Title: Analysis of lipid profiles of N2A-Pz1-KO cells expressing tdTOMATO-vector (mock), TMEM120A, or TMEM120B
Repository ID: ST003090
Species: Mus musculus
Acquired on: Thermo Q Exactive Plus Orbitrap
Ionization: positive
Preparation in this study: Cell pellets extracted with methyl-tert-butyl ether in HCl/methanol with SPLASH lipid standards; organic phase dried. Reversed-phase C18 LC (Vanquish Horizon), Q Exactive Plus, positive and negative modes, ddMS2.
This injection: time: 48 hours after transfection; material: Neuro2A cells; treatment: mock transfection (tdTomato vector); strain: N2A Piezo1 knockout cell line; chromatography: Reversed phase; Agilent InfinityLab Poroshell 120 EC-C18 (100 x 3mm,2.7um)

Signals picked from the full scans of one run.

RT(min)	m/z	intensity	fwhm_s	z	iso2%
14.80	563.5866	1.1e5	10	-	-
14.81	735.7324	3.9e5	11	1	-
14.81	750.7515	2.0e5	11	-	-
14.81	598.5499	2.0e5	12	-	-
14.81	388.2111	8.6e4	8	-	-
14.82	652.5863	5.1e5	14	1	-
14.82	816.6836	4.5e5	12	-	-
14.82	829.7139	2.6e5	12	-	-
14.82	636.5916	2.5e5	10	-	-
14.82	642.6379	2.5e5	10	1	-
14.82	617.5804	2.0e5	8	-	-
14.82	1055.2956	1.5e5	10	-	-
14.82	653.9987	1.3e5	452	-	-
14.82	758.7221	1.2e5	10	-	-
14.82	550.6280	1.1e5	4	-	-
14.82	623.5794	1.1e5	11	-	-
14.83	829.6508	3.4e5	13	-	-
14.83	539.5302	2.9e5	11	1	-
14.83	724.6802	2.0e5	10	1	-
14.83	420.3181	1.6e5	76	-	-
14.83	670.5451	1.4e5	11	-	-
14.83	650.0042	1.3e5	161	-	-
14.83	693.6854	1.3e5	8	-	-
14.84	597.5445	5.0e5	11	-	-
14.84	749.7481	3.8e5	11	-	-
14.84	628.5500	3.5e5	11	-	-
14.84	691.6053	2.9e5	11	-	-
14.84	698.6647	2.5e5	9	1	-
14.84	1054.2951	1.3e5	10	-	-
14.84	537.8783	1.2e5	10	-	-
14.84	403.2319	1.1e5	85	-	-
14.84	759.6530	1.0e5	5	-	-
14.85	564.5423	5.2e5	12	1	-
14.85	588.4977	2.9e5	8	1	-
14.85	854.6987	1.9e5	19	-	-
14.85	360.1798	1.8e5	142	-	-
14.85	596.5967	9.4e4	10	-	-
14.85	623.5599	5.0e5	10	1	-
14.85	342.3077	3.0e5	12	-	-
14.85	710.6646	2.9e5	10	1	-
14.85	622.5767	2.6e5	12	-	-
14.85	763.6397	1.9e5	11	-	-
14.85	914.6574	1.3e5	10	-	-
14.85	948.7247	1.3e5	16	-	-
14.85	1056.2942	1.2e5	9	1	-
14.85	1098.7450	1.0e5	8	1	-
14.85	472.4354	9.3e4	6	-	-
14.86	832.6777	2.6e5	11	-	-
14.86	367.3200	2.1e5	13	-	-
14.86	898.6342	1.9e5	10	-	-
14.86	654.5656	1.5e5	7	-	-
14.86	1015.6544	1.4e5	11	-	-
14.86	610.5760	7.4e4	3	-	-
14.87	1098.6210	1.6e5	7	-	-
14.87	638.6345	1.1e5	6	-	-
14.87	1030.6462	9.5e4	4	-	-
14.87	580.6018	8.2e4	6	-	-
14.87	1016.8230	7.4e4	7	-	-
14.87	665.4593	7.3e4	5	-	-
14.88	690.6020	5.3e5	11	-	-
14.88	1013.6193	5.0e5	10	1	17
14.88	583.5562	3.8e5	10	-	-
14.88	878.6624	1.5e5	11	1	-
14.88	720.6850	1.1e5	5	-	-
14.88	827.6685	1.1e5	15	-	-
14.88	768.5871	9.9e4	2	-	-
14.89	460.3626	4.4e5	452	-	-
14.89	897.6308	4.2e5	10	-	-
14.89	920.7091	2.8e5	18	1	-
14.89	668.6539	2.7e5	11	1	-
14.89	551.5866	2.3e5	9	1	-
14.89	1042.6826	2.2e5	10	1	-
14.89	372.3182	1.2e5	45	-	-
14.89	750.6389	1.1e5	6	-	-
14.89	686.5857	1.0e5	7	-	-
14.89	878.6978	9.3e4	11	-	-
14.89	798.7109	9.3e4	6	-	-
14.89	766.5360	8.1e4	10	-	-
14.90	672.5913	4.6e5	10	1	-
14.90	762.6369	4.0e5	11	-	-
14.90	885.7120	2.5e5	12	-	-
14.90	1014.6510	2.2e5	10	-	-
14.90	833.6815	1.7e5	11	-	-
14.90	632.5690	1.7e5	9	-	-
14.90	1019.6064	1.5e5	8	-	-
14.90	680.4328	1.4e5	11	-	-
14.90	624.6287	1.3e5	9	-	-
14.90	632.4003	1.3e5	8	-	-
14.90	822.6559	1.1e5	6	-	-
14.90	654.6383	1.0e5	8	-	-
14.90	810.6336	8.0e4	6	-	-
14.91	640.5511	4.2e5	8	-	-
14.91	637.6960	3.5e5	10	-	-
14.91	628.5866	3.4e5	12	1	-
14.91	1097.6180	2.5e5	11	-	-
14.91	678.6018	1.5e5	8	-	-
14.91	1084.7293	1.5e5	9	-	-
14.91	589.5543	1.7e5	9	-	-
14.91	662.6432	1.4e5	11	-	-
14.91	581.6335	1.0e5	9	-	-
14.91	649.5757	1.0e5	10	-	-
14.91	316.3204	1.0e5	174	-	-
14.91	655.5667	9.0e4	9	-	-
14.91	570.5538	8.7e4	10	-	-
14.91	619.6208	8.2e4	6	-	-
14.91	976.7566	7.6e4	7	-	-
14.92	671.5573	3.2e5	10	-	-
14.92	840.7271	1.1e5	15	-	-
14.93	623.6803	2.8e5	11	1	-
14.93	1129.3141	9.9e4	10	-	-
14.94	537.5793	6.0e5	11	-	-
14.94	884.7085	3.1e5	12	-	-
14.94	814.6669	1.8e5	10	-	-
14.94	576.5060	1.6e5	19	-	-
14.94	800.6870	1.5e5	16	-	-
14.95	654.6020	4.3e5	13	1	-
14.95	610.6597	4.2e5	11	-	-
14.95	587.5840	3.5e5	10	1	-
14.95	679.4294	3.1e5	10	-	-
14.95	569.5495	2.6e5	10	-	-
14.95	649.5950	2.2e5	12	-	-
14.95	770.6490	1.6e5	10	-	-
14.95	906.7503	1.6e5	10	-	-
14.95	790.6580	1.5e5	9	-	-
14.95	618.6169	1.4e5	11	-	-
14.95	388.3414	1.4e5	103	-	-
14.95	858.7198	1.1e5	9	-	-
14.95	1146.1441	9.7e4	4	-	-
14.95	1120.1288	8.4e4	3	-	-
14.95	1188.1553	7.1e4	4	-	-
14.97	534.5602	3.0e5	12	1	-
14.97	681.6209	9.8e4	15	-	-
14.97	758.2205	7.0e4	10	-	-
14.98	648.5918	3.9e5	11	-	-
14.98	1130.1968	2.7e5	8	1	43
14.98	854.6582	2.2e5	20	1	-
14.98	672.5608	1.6e5	9	-	-
14.98	623.6551	1.6e5	10	-	-
14.98	907.7538	9.1e4	12	-	-
14.98	609.6279	8.6e4	9	-	-
14.98	831.6666	5.9e5	12	-	-
14.98	692.6178	4.8e5	13	1	-
14.98	654.7134	3.2e5	10	-	-
14.98	738.7516	2.4e5	11	-	-
14.98	695.7009	1.4e5	10	-	-
14.98	538.5830	1.3e5	9	-	-
14.98	675.6103	1.2e5	11	-	-
14.98	819.7017	1.2e5	10	-	-
14.98	551.5391	1.1e5	10	-	-
14.98	1130.3130	8.0e4	7	-	-
14.98	756.5889	7.8e4	7	-	-
14.98	646.0097	7.5e4	6	-	-
14.98	768.5869	7.1e4	16	-	-
14.99	575.5025	3.9e5	22	-	-
14.99	432.3314	2.6e5	454	-	-
14.99	752.7671	2.3e5	11	-	-
14.99	680.6175	2.2e5	13	-	-
14.99	601.5182	2.1e5	21	1	-
14.99	568.6123	1.7e5	10	-	-
14.99	399.2499	1.6e5	85	-	-
14.99	679.7059	1.1e5	11	-	-
14.99	667.6211	1.0e5	7	-	-
14.99	642.5662	8.3e4	2	-	-
15.00	702.6595	5.2e5	12	-	-
15.00	843.7299	2.6e5	15	1	-
15.00	932.7657	1.1e5	10	1	-
15.00	850.7047	9.8e4	11	-	-
15.01	674.6073	2.1e5	14	-	-
15.01	786.6812	1.6e5	13	-	-
15.01	595.5652	1.4e5	11	-	-
15.01	550.6279	8.9e4	5	-	-
15.01	762.3066	7.1e4	6	-	-
15.02	586.5758	2.9e5	16	-	-
15.02	612.5914	2.4e5	15	-	-
15.02	611.6633	1.7e5	10	-	-
15.02	653.6530	1.5e5	8	-	-
15.03	672.6252	3.3e5	11	1	-
15.03	586.5912	3.2e5	11	1	-
15.03	712.6803	1.5e5	15	-	-
15.03	622.9742	8.0e4	104	-	-
15.03	534.8851	7.2e4	7	-	-
15.04	631.6056	3.4e5	9	-	-
15.04	703.6627	3.2e5	11	1	-
15.04	728.6754	2.2e5	12	1	-
15.04	677.6623	1.6e5	11	-	-
15.04	726.6957	1.3e5	11	-	-
15.04	562.5826	1.1e5	8	-	-
15.04	704.6902	7.8e4	9	-	-
15.04	737.7480	4.4e5	11	-	-
15.04	751.7638	4.4e5	13	-	-
15.04	540.4768	1.8e5	9	-	-
15.04	625.5760	1.6e5	9	-	-
15.04	634.6500	1.4e5	10	-	-
15.04	880.6767	1.3e5	18	-	-
15.04	613.5948	1.3e5	11	-	-
15.04	693.7214	1.2e5	11	-	-
15.04	1148.1595	9.9e4	7	-	-
15.04	857.6814	9.5e4	11	-	-
15.04	483.4766	9.2e4	9	-	-
15.05	658.6337	1.1e5	6	-	-
